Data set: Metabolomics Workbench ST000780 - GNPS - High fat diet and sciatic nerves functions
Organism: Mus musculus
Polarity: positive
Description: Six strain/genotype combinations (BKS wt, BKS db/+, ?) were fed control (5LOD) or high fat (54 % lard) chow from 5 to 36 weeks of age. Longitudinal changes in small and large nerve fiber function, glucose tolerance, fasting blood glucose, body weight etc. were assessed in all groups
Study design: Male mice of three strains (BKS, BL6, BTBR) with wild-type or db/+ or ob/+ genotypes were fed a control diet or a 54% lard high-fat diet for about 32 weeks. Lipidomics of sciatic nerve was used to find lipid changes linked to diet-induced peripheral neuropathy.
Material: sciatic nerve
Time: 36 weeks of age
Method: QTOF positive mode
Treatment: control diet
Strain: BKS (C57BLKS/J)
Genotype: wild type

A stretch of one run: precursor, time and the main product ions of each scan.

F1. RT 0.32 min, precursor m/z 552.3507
# peak_mz | height
546.647 | 100
133.079 | 60
177.103 | 41
540.974 | 37
89.056 | 31
221.130 | 28
309.176 | 12
243.137 | 11
265.152 | 11
155.095 | 9
353.211 | 8
397.228 | 6
73.025 | 6
339.695 | 6
131.065 | 5
338.034 | 5
124.074 | 5
541.317 | 5
219.108 | 4
340.048 | 4
80.053 | 4
285.042 | 3
459.256 | 3

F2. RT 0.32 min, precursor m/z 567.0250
# peak_mz | height
567.028 | 100
561.351 | 35
133.086 | 19
177.113 | 15
89.060 | 13
221.138 | 8
555.679 | 7
561.686 | 6
265.163 | 5
353.217 | 4
397.239 | 4
124.080 | 3
199.126 | 3
295.691 | 3
287.175 | 3
243.152 | 3
131.070 | 3
87.046 | 3
155.099 | 2
175.097 | 2
532.003 | 2
317.710 | 2
102.069 | 2
547.320 | 2
73.030 | 2
309.202 | 1

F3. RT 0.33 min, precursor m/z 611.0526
# peak_mz | height
611.054 | 100
605.378 | 26
133.085 | 18
177.112 | 13
89.060 | 11
605.710 | 9
221.137 | 7
599.703 | 4
353.217 | 4
199.126 | 4
265.167 | 3
155.100 | 3
243.152 | 2
397.242 | 2
609.098 | 2
309.188 | 2
175.098 | 2
591.369 | 1
339.720 | 1
124.080 | 1
600.036 | 1
87.044 | 1

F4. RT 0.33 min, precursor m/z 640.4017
# peak_mz | height
640.405 | 100
634.730 | 16
133.086 | 12
177.112 | 9
89.060 | 7
221.139 | 5
635.064 | 4
353.219 | 3
591.351 | 3
638.361 | 3
265.167 | 2
131.072 | 2
629.057 | 2
605.292 | 2
155.099 | 2
309.184 | 2
629.389 | 2
243.158 | 2
199.125 | 1
124.081 | 1
305.866 | 1
87.047 | 1
317.712 | 1
146.095 | 1
117.089 | 1
295.695 | 1
102.068 | 1
263.154 | 1
397.256 | 1

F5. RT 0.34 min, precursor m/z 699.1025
# peak_mz | height
699.105 | 100
693.433 | 25
133.086 | 13
177.111 | 8
353.218 | 6
243.147 | 5
89.061 | 4
243.163 | 4
221.150 | 3
117.094 | 2
102.069 | 2
87.048 | 1
146.094 | 1

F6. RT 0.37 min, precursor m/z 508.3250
# peak_mz | height
508.326 | 100
502.650 | 36
133.086 | 29
177.111 | 17
89.059 | 16
496.970 | 14
221.137 | 10
353.216 | 8
502.973 | 7
199.129 | 6
175.099 | 6
243.153 | 5
155.099 | 5
265.170 | 5
491.305 | 4
367.284 | 4
73.031 | 4
87.046 | 4
491.274 | 4
309.191 | 3
102.068 | 3
131.068 | 3
397.244 | 3
497.346 | 3
495.400 | 3
455.239 | 2
311.027 | 2
503.314 | 2
253.016 | 2
124.082 | 2

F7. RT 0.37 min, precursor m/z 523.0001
# peak_mz | height
523.000 | 100
517.326 | 57
133.086 | 22
177.111 | 19
89.061 | 18
353.222 | 9
309.206 | 5
73.033 | 5
199.126 | 5
265.159 | 5
514.280 | 5
124.084 | 4
309.190 | 4
221.140 | 4
175.092 | 4
131.073 | 4
459.279 | 4
353.196 | 3
514.297 | 3
262.131 | 3
243.154 | 3
371.217 | 2
87.046 | 2
295.692 | 2
155.097 | 2

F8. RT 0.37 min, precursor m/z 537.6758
# peak_mz | height
537.675 | 100
532.005 | 33
133.085 | 22
89.061 | 20
177.114 | 17
531.613 | 13
526.325 | 10
221.135 | 9
155.098 | 8
531.944 | 7
265.163 | 6
73.033 | 6
532.343 | 6
520.321 | 6
309.192 | 5
353.224 | 5
243.147 | 5
535.961 | 5
124.081 | 4
397.256 | 4
219.126 | 4
131.072 | 3
102.067 | 3
177.135 | 3
134.084 | 2
532.037 | 2
520.276 | 2
117.090 | 2
439.298 | 2
185.966 | 2
338.709 | 2
80.054 | 1

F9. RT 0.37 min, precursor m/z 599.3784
# peak_mz | height
599.380 | 100
590.867 | 25
133.086 | 10
89.061 | 6
177.111 | 6
221.139 | 4
597.376 | 2
591.365 | 2
155.100 | 1
562.322 | 1
582.348 | 1
265.161 | 1
243.152 | 1
199.125 | 1
441.264 | 1
539.247 | 1
353.212 | 1
87.044 | 1
581.276 | 1
146.096 | 1
555.303 | 1
582.363 | 1
309.191 | 1
568.856 | 1

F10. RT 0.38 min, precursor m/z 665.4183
# peak_mz | height
665.419 | 100
656.906 | 24
133.087 | 8
177.114 | 6
89.062 | 4
221.140 | 3
265.169 | 2
648.387 | 2
441.285 | 2
87.046 | 2
663.286 | 2
175.096 | 1
631.982 | 1
612.493 | 1
199.121 | 1

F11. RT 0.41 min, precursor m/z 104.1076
# peak_mz | height
60.081 | 100
58.065 | 86
59.072 | 10

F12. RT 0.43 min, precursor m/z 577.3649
# peak_mz | height
577.366 | 100
568.853 | 18
133.088 | 7
568.833 | 4
177.115 | 4
544.595 | 3
221.136 | 3
544.275 | 2
499.003 | 2
136.944 | 2
479.221 | 2
575.418 | 2
572.855 | 2
569.364 | 2
560.331 | 2
543.910 | 2
517.132 | 2
89.062 | 2
575.508 | 1
444.768 | 1
441.274 | 1
397.229 | 1
270.952 | 1
543.933 | 1
204.090 | 1
155.102 | 1
87.042 | 1
295.014 | 1
265.158 | 1
234.912 | 1
102.068 | 1

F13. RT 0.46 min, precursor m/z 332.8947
# peak_mz | height
136.941 | 100
234.915 | 88
332.895 | 20
272.951 | 10
272.877 | 3
114.894 | 3

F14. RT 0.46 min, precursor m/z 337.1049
# peak_mz | height
337.105 | 100
238.127 | 26
254.969 | 12
279.088 | 10
156.139 | 9
201.037 | 6
277.074 | 6
59.065 | 4
138.938 | 4
172.900 | 4
276.963 | 4
238.915 | 3
238.991 | 3
238.047 | 3
176.872 | 3
96.920 | 2
216.942 | 2
156.934 | 2
140.934 | 2
96.931 | 1
136.940 | 1
279.107 | 1

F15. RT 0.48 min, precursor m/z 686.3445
# peak_mz | height
686.345 | 100
397.878 | 2
342.022 | 2
287.076 | 1

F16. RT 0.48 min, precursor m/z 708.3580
# peak_mz | height
708.363 | 100
482.103 | 19
254.972 | 15
481.097 | 13
232.990 | 8
481.132 | 5
254.902 | 4
255.984 | 4
255.973 | 2
254.993 | 1
648.142 | 1
254.889 | 1

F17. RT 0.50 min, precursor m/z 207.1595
# peak_mz | height
207.160 | 100
73.067 | 69
120.080 | 21
131.105 | 15
133.065 | 11
59.058 | 7
189.146 | 4
189.020 | 4
59.049 | 2

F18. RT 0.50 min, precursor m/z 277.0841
# peak_mz | height
277.083 | 100
98.976 | 11
157.048 | 11
217.019 | 10
217.043 | 6
157.017 | 4
158.012 | 3
139.000 | 3
217.070 | 2
158.994 | 1
217.033 | 1
156.930 | 1
203.086 | 1
115.043 | 1
260.179 | 1
242.154 | 1
54.988 | 1
203.099 | 1
112.892 | 1
95.079 | 1
81.065 | 1
129.017 | 1
260.203 | 1
221.125 | 1
164.150 | 1
158.087 | 1

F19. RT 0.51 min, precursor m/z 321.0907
# peak_mz | height
321.089 | 100
262.972 | 23
127.126 | 16
126.103 | 12
112.897 | 11
200.972 | 10
158.995 | 9
95.083 | 7
238.939 | 5
217.034 | 5
59.060 | 3

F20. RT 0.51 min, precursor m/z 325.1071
# peak_mz | height
325.107 | 100
308.166 | 57
98.920 | 56
98.977 | 22
96.923 | 16
263.198 | 15
255.026 | 15
265.082 | 11
128.062 | 10
100.115 | 9
226.177 | 9
291.187 | 8
264.919 | 8
208.174 | 7
195.005 | 6
112.892 | 5
119.083 | 3

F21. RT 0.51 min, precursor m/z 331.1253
# peak_mz | height
271.104 | 100
104.992 | 71
331.125 | 56
270.949 | 25
150.028 | 11
296.227 | 8
149.023 | 8
91.057 | 7
314.153 | 5
278.222 | 4
314.234 | 3

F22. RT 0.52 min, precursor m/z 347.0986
# peak_mz | height
120.967 | 100
287.078 | 79
347.099 | 62
59.063 | 6
287.145 | 3

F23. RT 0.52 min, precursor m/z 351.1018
# peak_mz | height
351.100 | 100
291.136 | 32
293.136 | 18
150.105 | 10
112.898 | 9
157.031 | 5
334.270 | 4
333.133 | 4
195.041 | 3
126.022 | 2
80.953 | 2

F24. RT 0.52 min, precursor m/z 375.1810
# peak_mz | height
314.982 | 100
256.960 | 39
105.030 | 39
88.077 | 25
136.972 | 23
228.203 | 18
149.020 | 18
277.087 | 16
358.196 | 14
179.110 | 10
319.090 | 9
315.071 | 9
105.041 | 7
217.024 | 7
195.066 | 5
301.112 | 4

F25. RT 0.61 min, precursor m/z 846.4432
# peak_mz | height
415.211 | 100
432.238 | 42
846.442 | 16
119.086 | 13
281.140 | 9
135.081 | 4

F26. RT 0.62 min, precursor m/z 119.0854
# peak_mz | height
119.087 | 100
91.056 | 42
77.041 | 26
65.042 | 14
117.072 | 13
115.053 | 12
60.048 | 11
104.064 | 10
78.052 | 10
59.052 | 9
51.030 | 9
103.054 | 7
59.067 | 4
79.057 | 3
63.024 | 3
60.061 | 3
67.054 | 2
53.043 | 2
79.061 | 2

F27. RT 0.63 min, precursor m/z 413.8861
# peak_mz | height
341.208 | 100
267.122 | 58
285.145 | 46
100.117 | 41
293.005 | 37
364.074 | 31
148.893 | 26
323.183 | 19
285.129 | 14
100.108 | 5

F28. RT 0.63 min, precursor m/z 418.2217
# peak_mz | height
418.220 | 100
120.091 | 68
119.087 | 66
401.215 | 23
121.095 | 20
136.084 | 8
401.162 | 6
401.334 | 6
135.079 | 6
256.961 | 5
247.098 | 4
383.223 | 4
383.290 | 4
365.316 | 4
283.144 | 3
121.067 | 3
201.113 | 3
172.173 | 3
122.096 | 2
91.058 | 2
138.089 | 2
137.084 | 2

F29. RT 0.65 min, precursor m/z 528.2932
# peak_mz | height
415.211 | 100
528.301 | 97
119.086 | 57
135.083 | 11
468.137 | 7
114.092 | 7
327.206 | 6
114.103 | 6
281.139 | 6
511.378 | 4
493.352 | 4
260.010 | 4
413.883 | 4
133.088 | 4
281.127 | 4
468.102 | 3

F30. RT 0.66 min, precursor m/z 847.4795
# peak_mz | height
415.212 | 100
416.216 | 97
432.238 | 45
433.242 | 45
119.086 | 17
281.139 | 9
135.081 | 5
120.089 | 5
282.142 | 4

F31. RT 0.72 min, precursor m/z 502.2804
# peak_mz | height
502.280 | 100
88.077 | 42
415.213 | 30
119.086 | 18
135.081 | 4
281.139 | 3
70.067 | 2

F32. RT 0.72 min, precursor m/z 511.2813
# peak_mz | height
97.076 | 100
453.168 | 79
511.284 | 61
437.195 | 30
390.970 | 25
195.035 | 18
119.084 | 5
494.204 | 4
438.199 | 4
410.187 | 4
390.984 | 4

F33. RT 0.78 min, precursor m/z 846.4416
# peak_mz | height
415.211 | 100
432.238 | 32
846.441 | 11
119.086 | 10
281.139 | 6

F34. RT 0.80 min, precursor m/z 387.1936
# peak_mz | height
331.131 | 100
387.194 | 96
370.187 | 59
175.016 | 46
314.123 | 44
313.118 | 15
275.067 | 12
231.078 | 8
83.051 | 6
258.063 | 5
327.080 | 5
227.048 | 4
195.037 | 3

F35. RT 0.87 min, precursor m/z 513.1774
# peak_mz | height
513.180 | 100
453.159 | 60
319.084 | 11
379.107 | 9
233.051 | 6
245.033 | 4
215.038 | 4
229.052 | 4
390.975 | 4
195.035 | 3
155.000 | 3
185.011 | 3
247.067 | 3
471.171 | 3
110.976 | 2
289.087 | 2
432.841 | 2
191.042 | 2
98.975 | 2

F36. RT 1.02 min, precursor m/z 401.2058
# peak_mz | height
401.205 | 100
59.063 | 94
88.077 | 15
341.093 | 3

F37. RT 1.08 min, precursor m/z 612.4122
# peak_mz | height
612.412 | 100
595.163 | 62
603.898 | 21
539.098 | 12
279.116 | 7
223.051 | 5
335.176 | 4
336.131 | 4
291.231 | 4
540.829 | 4
133.087 | 4
483.035 | 4
335.126 | 3
565.162 | 2
89.062 | 2
271.205 | 2
300.228 | 2
265.163 | 2

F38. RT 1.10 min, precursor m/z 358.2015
# peak_mz | height
341.091 | 100
358.202 | 44
256.962 | 32
149.024 | 13
196.916 | 10
313.138 | 9
152.061 | 7
91.055 | 7
274.980 | 7
59.064 | 5
237.214 | 4
205.085 | 4
167.088 | 4
98.976 | 3
341.163 | 3
277.231 | 3

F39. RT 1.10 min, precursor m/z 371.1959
# peak_mz | height
59.063 | 100
371.198 | 26
268.262 | 8
195.038 | 6
116.968 | 4

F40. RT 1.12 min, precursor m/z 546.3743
# peak_mz | height
546.371 | 100
459.249 | 55
339.290 | 27
207.998 | 18
537.862 | 17
441.234 | 14
184.074 | 10
474.792 | 9
361.275 | 7
133.085 | 7
528.276 | 6
291.232 | 6
177.112 | 5
185.077 | 5
426.167 | 4
335.259 | 3
544.530 | 3
366.146 | 3
89.060 | 3
379.273 | 3
247.202 | 3
195.001 | 3
85.104 | 3
71.087 | 3
120.970 | 2
273.223 | 2
466.408 | 2
186.078 | 2
366.161 | 2
365.148 | 2
165.090 | 2
184.094 | 2
